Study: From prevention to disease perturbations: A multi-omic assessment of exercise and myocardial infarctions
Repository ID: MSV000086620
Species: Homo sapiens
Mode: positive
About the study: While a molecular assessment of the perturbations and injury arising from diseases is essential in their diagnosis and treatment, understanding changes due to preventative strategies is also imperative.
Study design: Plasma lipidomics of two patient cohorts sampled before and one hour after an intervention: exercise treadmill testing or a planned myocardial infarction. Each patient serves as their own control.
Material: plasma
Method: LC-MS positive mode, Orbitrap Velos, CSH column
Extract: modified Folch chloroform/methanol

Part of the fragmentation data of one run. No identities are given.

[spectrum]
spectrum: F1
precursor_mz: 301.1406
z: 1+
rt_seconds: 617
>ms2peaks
#1 171.0891	22
#2 203.2039	35
#3 240.2035	76
#4 241.1569	18
#5 245.1714	100
#6 255.2169	18
#7 272.2861	50
#8 282.3348	94
#9 283.2676	66
#10 284.1906	19

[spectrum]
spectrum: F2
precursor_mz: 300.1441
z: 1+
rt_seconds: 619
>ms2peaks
#1 168.0488	6
#2 216.0761	6
#3 228.0299	9
#4 240.0849	14
#5 242.0221	20
#6 254.2119	7
#7 264.2779	19
#8 272.2426	37
#9 282.3439	100
#10 283.2774	34

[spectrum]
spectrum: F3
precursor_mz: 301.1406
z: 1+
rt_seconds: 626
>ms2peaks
#1 240.1753	51
#2 241.0108	24
#3 242.0988	13
#4 245.1315	40
#5 259.1964	12
#6 265.0488	17
#7 272.3314	44
#8 282.2608	100
#9 283.2246	95
#10 284.1328	20

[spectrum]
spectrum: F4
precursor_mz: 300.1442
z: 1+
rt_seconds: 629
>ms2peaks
#1 199.0304	3
#2 238.2974	2
#3 240.0354	6
#4 254.1896	2
#5 263.1521	2
#6 272.3392	11
#7 282.1967	100
#8 283.1042	9

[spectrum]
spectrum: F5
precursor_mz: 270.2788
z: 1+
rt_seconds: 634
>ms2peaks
#1 101.0771	9
#2 132.1686	11
#3 177.1008	10
#4 185.0516	27
#5 212.1217	31
#6 228.1489	30
#7 228.8981	23
#8 234.1370	81
#9 252.1799	100
#10 253.1951	72

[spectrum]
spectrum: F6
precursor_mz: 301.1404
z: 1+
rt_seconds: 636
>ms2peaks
#1 155.1302	5
#2 201.2490	5
#3 203.0491	5
#4 240.1199	22
#5 241.0476	10
#6 245.2381	14
#7 268.2251	100
#8 269.2816	22
#9 282.2538	30
#10 283.2169	36

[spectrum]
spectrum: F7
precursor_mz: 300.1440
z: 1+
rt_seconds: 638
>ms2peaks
#1 240.1533	4
#2 243.0956	3
#3 268.2739	100
#4 283.2648	6

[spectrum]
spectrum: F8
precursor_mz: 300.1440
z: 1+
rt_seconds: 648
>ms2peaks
#1 86.0994	12
#2 198.9312	13
#3 222.2357	10
#4 240.1460	35
#5 241.9707	16
#6 258.2096	18
#7 264.3223	11
#8 268.2562	41
#9 282.2413	100
#10 283.0340	38

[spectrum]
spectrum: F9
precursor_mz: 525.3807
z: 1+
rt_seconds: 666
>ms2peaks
#1 104.1066	42
#2 184.0731	100
#3 185.0767	18
#4 195.1383	10
#5 226.2534	24
#6 270.2790	28
#7 411.2563	11
#8 465.1582	22
#9 506.4187	33
#10 507.3943	9

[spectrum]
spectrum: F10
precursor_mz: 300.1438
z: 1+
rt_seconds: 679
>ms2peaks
#1 170.1956	14
#2 214.9902	14
#3 240.3011	47
#4 241.2071	13
#5 241.9965	13
#6 245.1459	13
#7 259.0037	14
#8 272.2730	38
#9 282.2155	100
#10 283.3115	65

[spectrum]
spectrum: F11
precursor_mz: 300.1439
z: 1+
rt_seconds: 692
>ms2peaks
#1 143.0210	7
#2 168.1324	13
#3 199.1707	10
#4 200.1595	8
#5 228.2874	6
#6 240.1592	18
#7 264.2400	14
#8 281.2273	18
#9 282.1608	100
#10 283.0230	52

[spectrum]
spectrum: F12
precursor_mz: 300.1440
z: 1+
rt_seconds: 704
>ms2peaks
#1 188.8576	11
#2 211.2028	17
#3 232.2744	8
#4 240.1126	54
#5 242.0149	42
#6 258.0758	12
#7 268.3222	11
#8 271.2859	14
#9 282.2681	100
#10 283.2007	33

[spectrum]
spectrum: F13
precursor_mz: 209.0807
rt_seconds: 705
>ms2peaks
#1 139.1037	10
#2 149.0028	100
#3 166.9854	48
#4 182.2113	10
#5 190.9562	93

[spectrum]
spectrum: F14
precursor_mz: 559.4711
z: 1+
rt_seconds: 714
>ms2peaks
#1 305.2123	7
#2 333.2933	9
#3 417.3979	14
#4 429.4118	10
#5 447.3534	12
#6 461.3488	8
#7 475.3585	8
#8 505.4571	8
#9 523.4623	47
#10 541.4258	100

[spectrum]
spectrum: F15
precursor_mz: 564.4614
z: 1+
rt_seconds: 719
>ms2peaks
#1 270.3119	100
#2 271.0454	2
#3 321.2306	21
#4 546.4630	41
#5 547.3109	2

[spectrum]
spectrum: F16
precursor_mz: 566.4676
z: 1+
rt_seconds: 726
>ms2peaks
#1 270.2795	57
#2 271.2827	62
#3 272.2860	5
#4 321.2066	14
#5 322.2099	19
#6 547.4565	17
#7 548.4597	4
#8 566.4689	100

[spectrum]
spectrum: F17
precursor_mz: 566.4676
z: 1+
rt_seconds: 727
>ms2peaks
#1 270.2895	95
#2 271.2627	100
#3 272.2336	13
#4 321.1829	19
#5 322.2162	25
#6 323.2791	4
#7 547.4636	67
#8 548.4491	24

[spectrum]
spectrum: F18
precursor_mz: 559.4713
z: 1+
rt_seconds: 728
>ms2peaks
#1 333.3431	8
#2 375.3086	8
#3 411.3553	9
#4 415.3580	8
#5 417.4234	17
#6 447.3865	10
#7 475.3691	12
#8 489.3819	9
#9 523.4860	42
#10 541.4691	100

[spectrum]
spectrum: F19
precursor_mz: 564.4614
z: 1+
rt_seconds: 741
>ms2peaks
#1 270.2328	100
#2 271.3249	8
#3 321.2848	28
#4 382.2485	8
#5 503.3279	5
#6 508.4588	17
#7 527.4572	5
#8 545.4280	9
#9 546.4294	46
#10 547.3043	29

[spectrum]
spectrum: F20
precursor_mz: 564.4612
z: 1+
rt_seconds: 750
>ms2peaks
#1 265.2439	1
#2 270.3103	55
#3 271.1280	1
#4 321.2066	16
#5 382.2671	3
#6 508.4162	3
#7 546.4610	24
#8 547.4141	1
#9 564.4561	100

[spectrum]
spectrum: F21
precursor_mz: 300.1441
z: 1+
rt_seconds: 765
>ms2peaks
#1 108.0142	21
#2 153.1707	23
#3 199.2014	57
#4 231.2673	19
#5 240.1264	47
#6 243.1415	36
#7 254.2375	18
#8 272.3113	36
#9 282.2930	100
#10 283.2016	97

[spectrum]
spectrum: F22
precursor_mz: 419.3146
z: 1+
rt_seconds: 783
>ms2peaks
#1 71.0897	13
#2 85.1058	25
#3 113.1432	6
#4 127.0864	80
#5 141.0997	3
#6 149.0693	7
#7 261.2219	7
#8 275.0860	100
#9 289.1194	5
#10 293.1176	36

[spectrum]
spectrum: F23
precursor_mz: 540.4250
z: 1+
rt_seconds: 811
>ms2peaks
#1 270.2682	100
#2 297.1330	10
#3 522.4507	2

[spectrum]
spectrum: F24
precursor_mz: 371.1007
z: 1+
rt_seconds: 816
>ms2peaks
#1 149.0449	6
#2 266.9990	100
#3 268.9782	3
#4 281.0511	13
#5 285.0096	93
#6 299.0619	5
#7 339.0379	4
#8 355.0700	96

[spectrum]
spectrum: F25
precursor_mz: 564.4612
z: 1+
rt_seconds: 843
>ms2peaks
#1 237.1453	3
#2 265.1570	7
#3 270.3124	91
#4 288.3100	2
#5 507.4410	12
#6 508.4088	100
#7 536.5017	5
#8 546.4601	22

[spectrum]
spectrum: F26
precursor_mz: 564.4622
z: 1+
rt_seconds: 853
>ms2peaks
#1 237.1666	4
#2 265.0397	9
#3 270.2541	100
#4 321.1770	4
#5 507.4142	12
#6 508.3585	73
#7 536.3753	5
#8 545.4333	4
#9 546.4129	34
#10 547.2768	12

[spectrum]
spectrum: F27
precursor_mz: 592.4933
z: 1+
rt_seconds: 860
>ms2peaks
#1 298.3681	100
#2 299.2839	3
#3 321.2344	18
#4 574.5349	37
#5 575.4655	3

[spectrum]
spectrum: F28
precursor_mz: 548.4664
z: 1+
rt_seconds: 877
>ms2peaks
#1 219.2109	18
#2 270.3015	100
#3 270.9350	3
#4 305.1483	9
#5 394.4503	3
#6 492.4313	9
#7 530.4493	9
#8 548.4670	62

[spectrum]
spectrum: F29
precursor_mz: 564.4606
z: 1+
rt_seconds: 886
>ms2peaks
#1 237.1291	4
#2 265.1156	10
#3 270.2675	100
#4 321.1989	3
#5 507.3895	9
#6 508.3822	90
#7 509.0479	2
#8 536.4260	5
#9 546.4451	28
#10 547.2958	7

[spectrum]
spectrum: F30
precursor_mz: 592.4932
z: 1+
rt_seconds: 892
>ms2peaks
#1 265.0987	2
#2 298.2971	100
#3 299.2838	2
#4 321.1710	25
#5 382.1812	4
#6 536.4096	3
#7 574.4568	40
#8 575.4276	3
